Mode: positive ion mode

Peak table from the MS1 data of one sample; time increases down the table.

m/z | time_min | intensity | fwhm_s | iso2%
316.608 | 6.02 | 3.9e3 | 3 | -
581.798 | 6.02 | 3.9e3 | 2 | -
313.634 | 6.03 | 1.3e4 | 3 | -
436.281 | 6.05 | 3.1e4 | 4 | 4
472.341 | 6.05 | 1.5e4 | 3 | -
468.370 | 6.06 | 5.6e3 | 3 | -
282.903 | 6.07 | 3.8e3 | 14 | -
81.521 | 6.07 | 2.4e4 | 117 | -
255.942 | 6.07 | 1.0e4 | 3 | -
229.140 | 6.08 | 4.1e3 | 79 | -
330.336 | 6.09 | 1.5e4 | 3 | -
218.151 | 6.09 | 4.1e3 | 5 | -
165.046 | 6.09 | 5.0e3 | 14 | -
386.325 | 6.10 | 1.1e4 | 3 | -
603.539 | 6.10 | 4.1e3 | 8 | -
255.945 | 6.11 | 1.1e4 | 11 | -
466.293 | 6.11 | 8.4e3 | 3 | -
217.104 | 6.11 | 3.9e3 | 5 | -
236.999 | 6.11 | 4.8e3 | 8 | -
235.169 | 6.12 | 3.0e4 | 3 | -
468.346 | 6.12 | 3.8e3 | 2 | -
424.555 | 6.12 | 4.4e3 | 2 | -
184.984 | 6.12 | 4.2e3 | 46 | -
231.618 | 6.12 | 4.1e3 | 4 | -
273.646 | 6.13 | 1.2e4 | 3 | -
298.345 | 6.13 | 1.9e4 | 3 | -
528.308 | 6.13 | 7.1e3 | 3 | -
492.240 | 6.14 | 1.4e4 | 3 | -
246.623 | 6.15 | 2.6e4 | 3 | -
476.273 | 6.15 | 2.1e4 | 3 | -
449.196 | 6.15 | 1.3e4 | 3 | -
452.276 | 6.15 | 4.6e3 | 3 | -
490.223 | 6.15 | 4.1e3 | 3 | -
570.355 | 6.15 | 3.0e4 | 3 | 5
286.310 | 6.15 | 1.7e4 | 3 | -
546.354 | 6.15 | 1.0e4 | 3 | -
304.655 | 6.15 | 8.1e3 | 3 | -
530.320 | 6.15 | 7.0e3 | 5 | -
506.359 | 6.15 | 4.5e3 | 3 | -
327.230 | 6.15 | 4.3e3 | 4 | -
279.233 | 6.16 | 3.4e4 | 4 | -
494.295 | 6.16 | 7.0e3 | 2 | -
592.340 | 6.16 | 5.8e3 | 2 | -
276.654 | 6.17 | 2.0e4 | 3 | -
457.204 | 6.17 | 8.7e3 | 3 | -
250.627 | 6.17 | 6.0e3 | 2 | -
484.280 | 6.17 | 5.9e3 | 3 | -
502.346 | 6.17 | 5.0e3 | 2 | -
479.328 | 6.17 | 4.8e3 | 5 | -
356.527 | 6.17 | 4.6e3 | 3 | -
534.293 | 6.17 | 3.1e4 | 3 | 9
518.551 | 6.17 | 2.6e4 | 2 | -
240.099 | 6.17 | 2.6e4 | 3 | -
603.297 | 6.17 | 2.4e4 | 3 | -
597.282 | 6.17 | 2.3e4 | 3 | 5
268.660 | 6.17 | 2.1e4 | 3 | -
496.859 | 6.17 | 1.8e4 | 2 | -
459.250 | 6.17 | 1.7e4 | 3 | -
336.220 | 6.17 | 1.6e4 | 3 | -
301.633 | 6.17 | 1.2e4 | 3 | -
280.170 | 6.17 | 1.2e4 | 2 | -
564.313 | 6.17 | 1.0e4 | 3 | -
340.319 | 6.17 | 9.3e3 | 4 | -
295.192 | 6.17 | 6.9e3 | 4 | -
586.306 | 6.17 | 5.7e3 | 3 | -
318.119 | 6.17 | 5.6e3 | 3 | -
479.333 | 6.17 | 4.9e3 | 2 | -
557.800 | 6.17 | 4.0e3 | 3 | -
507.826 | 6.17 | 3.9e3 | 2 | -
459.245 | 6.18 | 1.4e4 | 3 | -
318.623 | 6.18 | 6.0e3 | 3 | -
665.261 | 6.18 | 4.8e3 | 3 | -
504.345 | 6.19 | 5.5e3 | 3 | -
474.358 | 6.20 | 8.3e3 | 3 | -
225.911 | 6.21 | 4.4e3 | 60 | -
301.076 | 6.21 | 4.1e3 | 24 | -
398.326 | 6.21 | 8.6e3 | 4 | -
115.963 | 6.22 | 6.6e3 | 89 | -
91.504 | 6.22 | 5.4e3 | 56 | -
125.083 | 6.22 | 4.5e3 | 39 | -
400.271 | 6.22 | 3.9e3 | 17 | -
259.631 | 6.22 | 4.6e3 | 3 | -
239.966 | 6.23 | 7.5e3 | 8 | -
332.329 | 6.23 | 5.6e3 | 3 | -
414.336 | 6.23 | 4.0e3 | 3 | -
124.086 | 6.23 | 3.4e4 | 69 | -
184.002 | 6.23 | 1.0e4 | 3 | -
272.933 | 6.23 | 7.3e3 | 7 | -
217.104 | 6.23 | 3.9e3 | 3 | -
478.322 | 6.24 | 2.5e4 | 3 | -
303.231 | 6.24 | 2.1e4 | 3 | -
359.188 | 6.24 | 4.7e3 | 3 | -
285.221 | 6.24 | 4.1e3 | 2 | -
504.308 | 6.24 | 2.4e4 | 3 | -
90.507 | 6.24 | 1.3e4 | 55 | -
99.512 | 6.24 | 5.4e3 | 51 | -
126.990 | 6.25 | 4.4e3 | 8 | -
796.539 | 6.25 | 1.4e4 | 3 | 11
293.154 | 6.25 | 8.1e3 | 3 | -
630.309 | 6.26 | 4.6e3 | 3 | -
757.468 | 6.27 | 1.3e4 | 3 | -
600.351 | 6.27 | 5.0e3 | 3 | -
577.216 | 6.27 | 3.9e3 | 2 | -
331.178 | 6.27 | 3.8e3 | 3 | -
336.311 | 6.27 | 2.7e4 | 2 | -
538.244 | 6.27 | 2.1e4 | 2 | -
782.564 | 6.27 | 1.7e4 | 2 | -
555.235 | 6.27 | 1.1e4 | 2 | -
151.095 | 6.27 | 1.1e4 | 2 | -
288.600 | 6.27 | 9.9e3 | 2 | -
265.596 | 6.27 | 9.4e3 | 2 | -
329.209 | 6.27 | 8.5e3 | 2 | -
375.203 | 6.27 | 8.3e3 | 3 | -
316.231 | 6.27 | 7.0e3 | 3 | -
808.582 | 6.27 | 6.6e3 | 2 | 40
390.336 | 6.27 | 6.3e3 | 3 | -
560.225 | 6.27 | 6.3e3 | 2 | -
725.552 | 6.27 | 6.2e3 | 2 | -
274.602 | 6.27 | 6.0e3 | 2 | -
780.546 | 6.27 | 5.2e3 | 2 | -
401.287 | 6.27 | 4.7e3 | 3 | -
622.200 | 6.27 | 4.6e3 | 2 | -
561.145 | 6.27 | 4.0e3 | 3 | -
519.802 | 6.27 | 3.9e3 | 1 | -
297.598 | 6.27 | 3.8e3 | 2 | -
255.628 | 6.28 | 3.4e4 | 3 | -
454.788 | 6.28 | 3.1e4 | 2 | -
490.223 | 6.28 | 2.4e4 | 3 | -
282.281 | 6.28 | 2.0e4 | 2 | -
492.742 | 6.28 | 1.2e4 | 2 | -
465.278 | 6.28 | 1.1e4 | 2 | -
436.495 | 6.28 | 9.7e3 | 2 | -
380.336 | 6.28 | 9.5e3 | 3 | -
510.216 | 6.28 | 9.2e3 | 3 | 48
484.250 | 6.28 | 9.1e3 | 2 | -
467.206 | 6.28 | 7.2e3 | 3 | -
718.882 | 6.28 | 5.9e3 | 2 | -
353.165 | 6.28 | 5.5e3 | 3 | -
165.104 | 6.28 | 5.5e3 | 2 | -
365.135 | 6.28 | 5.3e3 | 3 | -
476.497 | 6.28 | 5.2e3 | 2 | -
238.636 | 6.28 | 5.1e3 | 2 | -
282.277 | 6.28 | 2.1e4 | 3 | -
603.299 | 6.28 | 2.0e4 | 2 | -
433.231 | 6.28 | 1.9e4 | 3 | -
259.147 | 6.28 | 1.6e4 | 3 | -
472.213 | 6.28 | 1.3e4 | 3 | -
907.574 | 6.28 | 1.2e4 | 2 | -
247.633 | 6.28 | 1.0e4 | 2 | -
431.187 | 6.28 | 7.2e3 | 4 | -
393.238 | 6.28 | 7.0e3 | 3 | -
929.542 | 6.28 | 6.4e3 | 2 | -
691.461 | 6.28 | 4.7e3 | 3 | -
238.633 | 6.28 | 4.5e3 | 3 | -
248.620 | 6.28 | 3.8e3 | 2 | -
513.264 | 6.29 | 3.1e4 | 2 | -
505.275 | 6.29 | 1.2e4 | 2 | -
502.347 | 6.29 | 8.6e3 | 1 | -
787.605 | 6.29 | 4.4e3 | 6 | -
731.916 | 6.29 | 4.1e3 | 2 | -
450.358 | 6.29 | 2.4e4 | 3 | -
472.768 | 6.29 | 1.2e4 | 3 | -
739.904 | 6.29 | 1.0e4 | 2 | -
463.762 | 6.29 | 9.6e3 | 3 | -
494.517 | 6.29 | 8.3e3 | 2 | -
474.751 | 6.29 | 7.4e3 | 3 | -
988.067 | 6.29 | 6.6e3 | 2 | -
318.620 | 6.29 | 6.5e3 | 2 | -
342.511 | 6.29 | 4.9e3 | 2 | -
540.313 | 6.29 | 4.8e3 | 2 | -
464.776 | 6.29 | 4.1e3 | 2 | -
366.336 | 6.30 | 2.4e4 | 3 | -
971.596 | 6.30 | 1.4e4 | 2 | 25
752.945 | 6.30 | 1.3e4 | 2 | -
993.124 | 6.30 | 1.2e4 | 2 | -
647.435 | 6.30 | 8.9e3 | 5 | -
760.927 | 6.30 | 7.7e3 | 2 | -
744.953 | 6.30 | 4.1e3 | 2 | -
343.194 | 6.30 | 3.9e3 | 3 | -
277.154 | 6.31 | 2.6e4 | 5 | -
269.643 | 6.31 | 2.5e4 | 2 | -
503.280 | 6.31 | 1.6e4 | 3 | -
482.737 | 6.31 | 1.5e4 | 4 | -
289.679 | 6.31 | 1.0e4 | 4 | -
792.436 | 6.31 | 7.5e3 | 3 | -
685.392 | 6.31 | 6.8e3 | 3 | -
990.122 | 6.31 | 6.0e3 | 2 | -
792.927 | 6.31 | 5.3e3 | 2 | -
981.628 | 6.31 | 5.3e3 | 2 | -
660.496 | 6.31 | 4.6e3 | 2 | -
773.457 | 6.31 | 4.3e3 | 3 | -
361.517 | 6.31 | 3.8e3 | 3 | -
500.679 | 6.31 | 3.1e4 | 2 | -
500.856 | 6.31 | 3.0e4 | 2 | -
502.106 | 6.31 | 2.8e4 | 3 | -
499.471 | 6.31 | 2.3e4 | 2 | -
525.301 | 6.31 | 2.0e4 | 3 | -
499.581 | 6.31 | 2.0e4 | 2 | -
763.263 | 6.31 | 1.7e4 | 2 | -
342.336 | 6.31 | 1.2e4 | 3 | -
992.241 | 6.31 | 1.1e4 | 2 | -
599.690 | 6.31 | 1.0e4 | 2 | -
291.617 | 6.31 | 8.9e3 | 3 | -
926.516 | 6.31 | 8.3e3 | 3 | -
159.947 | 6.31 | 7.4e3 | 4 | -
595.261 | 6.31 | 7.4e3 | 3 | -
773.963 | 6.31 | 7.2e3 | 2 | -
336.220 | 6.31 | 6.9e3 | 3 | -
507.557 | 6.31 | 6.8e3 | 2 | -
260.658 | 6.31 | 6.5e3 | 4 | -
275.634 | 6.31 | 6.0e3 | 3 | -
136.930 | 6.31 | 6.0e3 | 4 | -
564.769 | 6.31 | 5.9e3 | 3 | -
478.551 | 6.31 | 5.8e3 | 2 | -
516.645 | 6.31 | 5.6e3 | 3 | -
290.176 | 6.31 | 5.6e3 | 4 | -
314.031 | 6.31 | 5.2e3 | 2 | -
730.904 | 6.31 | 5.1e3 | 3 | -
837.840 | 6.31 | 4.8e3 | 2 | -
570.265 | 6.31 | 3.9e3 | 2 | -
539.288 | 6.31 | 3.8e3 | 2 | -
525.296 | 6.32 | 2.2e4 | 3 | -
177.957 | 6.32 | 2.0e4 | 5 | -
557.799 | 6.32 | 1.7e4 | 4 | -
351.202 | 6.32 | 1.5e4 | 3 | -
522.793 | 6.32 | 1.4e4 | 3 | -
771.966 | 6.32 | 1.4e4 | 2 | -
297.146 | 6.32 | 1.2e4 | 4 | -
516.048 | 6.32 | 1.1e4 | 2 | -
997.673 | 6.32 | 9.8e3 | 3 | -
268.318 | 6.32 | 9.6e3 | 3 | -
485.774 | 6.32 | 9.5e3 | 3 | -
543.275 | 6.32 | 8.9e3 | 3 | -
557.288 | 6.32 | 8.9e3 | 3 | -
796.973 | 6.32 | 7.6e3 | 3 | -
566.304 | 6.32 | 7.4e3 | 3 | -
641.365 | 6.32 | 7.1e3 | 4 | -
140.543 | 6.32 | 6.6e3 | 4 | -
268.824 | 6.32 | 6.2e3 | 3 | -
298.147 | 6.32 | 5.9e3 | 4 | -
143.952 | 6.32 | 4.9e3 | 3 | -
200.973 | 6.32 | 4.8e3 | 4 | -
278.167 | 6.32 | 4.7e3 | 3 | -
681.419 | 6.32 | 4.5e3 | 2 | -
362.518 | 6.32 | 4.4e3 | 3 | -
564.314 | 6.32 | 2.6e4 | 4 | -
269.647 | 6.32 | 2.5e4 | 3 | -
518.732 | 6.32 | 2.5e4 | 4 | -
289.177 | 6.32 | 2.4e4 | 4 | -
517.311 | 6.32 | 1.8e4 | 3 | -
269.160 | 6.32 | 1.8e4 | 3 | -
565.782 | 6.32 | 1.5e4 | 3 | -
521.637 | 6.32 | 1.5e4 | 3 | -
502.283 | 6.32 | 1.4e4 | 2 | -
534.789 | 6.32 | 1.3e4 | 3 | 14
260.156 | 6.32 | 1.1e4 | 4 | -
500.982 | 6.32 | 8.6e3 | 2 | -
603.410 | 6.32 | 8.4e3 | 5 | -
148.532 | 6.32 | 7.2e3 | 4 | -
296.056 | 6.32 | 5.9e3 | 4 | -
357.859 | 6.32 | 4.4e3 | 2 | -
552.264 | 6.32 | 4.2e3 | 3 | -
275.134 | 6.32 | 4.0e3 | 4 | -
797.474 | 6.33 | 1.7e4 | 4 | -
374.189 | 6.33 | 1.4e4 | 4 | -
805.467 | 6.33 | 1.2e4 | 3 | -
788.983 | 6.33 | 8.2e3 | 3 | -
553.798 | 6.33 | 4.2e3 | 4 | -
783.964 | 6.33 | 4.1e3 | 3 | -
519.815 | 6.33 | 3.9e3 | 4 | -
775.985 | 6.33 | 1.4e4 | 3 | -
277.665 | 6.33 | 1.2e4 | 5 | -
598.278 | 6.33 | 1.2e4 | 5 | -
240.099 | 6.33 | 9.6e3 | 4 | -
602.274 | 6.33 | 8.8e3 | 5 | -
558.300 | 6.33 | 7.3e3 | 4 | -
326.110 | 6.33 | 5.0e3 | 5 | -
540.306 | 6.33 | 4.2e3 | 3 | -
302.632 | 6.33 | 4.0e3 | 4 | -
317.609 | 6.33 | 3.9e3 | 7 | -
301.634 | 6.34 | 1.9e4 | 5 | -
559.382 | 6.34 | 1.4e4 | 4 | -
475.214 | 6.34 | 1.0e4 | 3 | -
586.305 | 6.34 | 7.1e3 | 5 | -
665.259 | 6.34 | 5.1e3 | 6 | -
519.559 | 6.34 | 4.5e3 | 3 | -
664.247 | 6.34 | 4.5e3 | 3 | -
296.620 | 6.34 | 4.3e3 | 5 | -
559.387 | 6.34 | 1.5e4 | 3 | -
318.118 | 6.34 | 9.7e3 | 6 | -
576.655 | 6.34 | 6.2e3 | 3 | -
299.167 | 6.34 | 5.5e3 | 4 | -
778.988 | 6.34 | 4.3e3 | 2 | -
603.296 | 6.35 | 2.1e4 | 3 | 8
522.589 | 6.35 | 1.8e4 | 2 | -
272.666 | 6.35 | 8.0e3 | 2 | -
521.332 | 6.35 | 5.2e3 | 5 | -
618.251 | 6.35 | 4.6e3 | 6 | -
327.122 | 6.35 | 3.9e3 | 6 | -
306.126 | 6.35 | 3.9e3 | 5 | -
606.307 | 6.35 | 1.2e4 | 3 | -
424.341 | 6.35 | 8.7e3 | 3 | -
595.273 | 6.35 | 5.9e3 | 2 | -
604.439 | 6.35 | 5.6e3 | 2 | -
618.245 | 6.35 | 4.6e3 | 3 | -
619.265 | 6.35 | 4.4e3 | 6 | -
560.410 | 6.36 | 1.1e4 | 3 | -
532.619 | 6.36 | 9.5e3 | 2 | -
553.312 | 6.36 | 7.8e3 | 4 | -
365.136 | 6.36 | 7.8e3 | 4 | -
322.629 | 6.36 | 6.0e3 | 3 | -
435.308 | 6.36 | 5.4e3 | 4 | -
399.251 | 6.36 | 2.8e4 | 3 | -
495.319 | 6.36 | 6.2e3 | 3 | -
611.252 | 6.36 | 4.2e3 | 7 | -
471.330 | 6.37 | 3.3e4 | 3 | -
400.705 | 6.37 | 3.0e4 | 2 | -
422.325 | 6.37 | 2.4e4 | 3 | -
516.387 | 6.37 | 1.7e4 | 3 | -
400.812 | 6.37 | 1.0e4 | 2 | -
509.286 | 6.37 | 8.6e3 | 3 | -
488.583 | 6.37 | 8.0e3 | 2 | -
555.291 | 6.37 | 5.4e3 | 6 | -
341.267 | 6.37 | 5.3e3 | 3 | -
401.812 | 6.37 | 4.6e3 | 2 | -
255.144 | 6.37 | 4.5e3 | 3 | -
611.245 | 6.37 | 3.8e3 | 2 | -
315.180 | 6.37 | 5.5e3 | 3 | -
363.250 | 6.37 | 5.5e3 | 3 | -
237.002 | 6.37 | 3.8e3 | 3 | -
383.278 | 6.38 | 3.0e4 | 3 | -
472.361 | 6.38 | 2.9e4 | 3 | -
405.462 | 6.38 | 9.1e3 | 3 | -
465.261 | 6.38 | 6.5e3 | 4 | -
437.196 | 6.38 | 4.8e3 | 16 | -
151.036 | 6.38 | 3.9e3 | 6 | -
428.332 | 6.38 | 2.3e4 | 4 | -
271.151 | 6.38 | 1.1e4 | 2 | -
255.945 | 6.38 | 8.0e3 | 6 | -
158.960 | 6.38 | 4.7e3 | 7 | -
214.917 | 6.39 | 2.7e4 | 5 | -
384.309 | 6.39 | 1.0e4 | 3 | -
356.280 | 6.39 | 6.6e3 | 4 | -
272.933 | 6.39 | 5.2e3 | 6 | -
82.014 | 6.39 | 4.9e3 | 7 | -
408.289 | 6.39 | 4.7e3 | 3 | -
184.984 | 6.39 | 4.1e3 | 6 | -
227.127 | 6.39 | 3.8e3 | 3 | -
97.991 | 6.39 | 2.7e4 | 7 | -
81.520 | 6.39 | 2.3e4 | 8 | -
142.976 | 6.39 | 2.3e4 | 6 | -
317.208 | 6.39 | 1.7e4 | 3 | -
61.008 | 6.39 | 7.4e3 | 8 | -
239.966 | 6.39 | 5.8e3 | 5 | -
327.249 | 6.39 | 5.8e3 | 4 | -
337.274 | 6.39 | 5.2e3 | 5 | -
232.927 | 6.39 | 4.7e3 | 5 | -
198.939 | 6.39 | 4.1e3 | 6 | -
231.907 | 6.39 | 3.8e3 | 4 | -
84.959 | 6.40 | 2.3e4 | 6 | -
143.996 | 6.40 | 1.2e4 | 6 | -
303.231 | 6.40 | 9.2e3 | 3 | -
184.002 | 6.40 | 8.6e3 | 3 | -
112.977 | 6.40 | 7.9e3 | 7 | -
507.294 | 6.40 | 6.3e3 | 3 | -
627.532 | 6.40 | 4.1e3 | 9 | -
134.116 | 6.40 | 3.9e3 | 7 | -
167.012 | 6.40 | 9.6e3 | 6 | -
123.040 | 6.40 | 9.5e3 | 8 | -
128.018 | 6.40 | 6.0e3 | 6 | -
151.033 | 6.40 | 3.8e3 | 6 | -
124.086 | 6.41 | 3.2e4 | 7 | -
110.008 | 6.41 | 1.2e4 | 6 | -
399.769 | 6.41 | 8.4e3 | 8 | -
156.041 | 6.41 | 6.5e3 | 8 | -
507.299 | 6.41 | 6.3e3 | 4 | -
185.113 | 6.41 | 4.5e3 | 6 | -
125.083 | 6.41 | 4.2e3 | 6 | -
99.512 | 6.42 | 5.1e3 | 8 | -
596.366 | 6.42 | 3.9e3 | 3 | -
301.074 | 6.42 | 3.8e3 | 6 | -
279.096 | 6.43 | 1.2e4 | 3 | -
316.229 | 6.43 | 9.4e3 | 3 | -
284.330 | 6.43 | 1.6e4 | 2 | -
278.604 | 6.43 | 9.7e3 | 3 | -
564.262 | 6.43 | 4.7e3 | 3 | -
470.384 | 6.44 | 2.4e4 | 3 | -
301.608 | 6.44 | 1.0e4 | 3 | -
268.633 | 6.44 | 9.3e3 | 3 | -
581.255 | 6.44 | 6.5e3 | 2 | -
252.643 | 6.44 | 5.3e3 | 3 | -
586.241 | 6.44 | 5.2e3 | 3 | -
287.609 | 6.44 | 4.4e3 | 3 | -
475.416 | 6.44 | 4.3e3 | 3 | -
251.642 | 6.44 | 2.5e4 | 2 | -
459.246 | 6.44 | 2.3e4 | 3 | -
629.315 | 6.44 | 2.1e4 | 3 | -
498.230 | 6.44 | 2.1e4 | 3 | -
457.203 | 6.44 | 1.8e4 | 2 | -
536.229 | 6.44 | 1.1e4 | 3 | 43
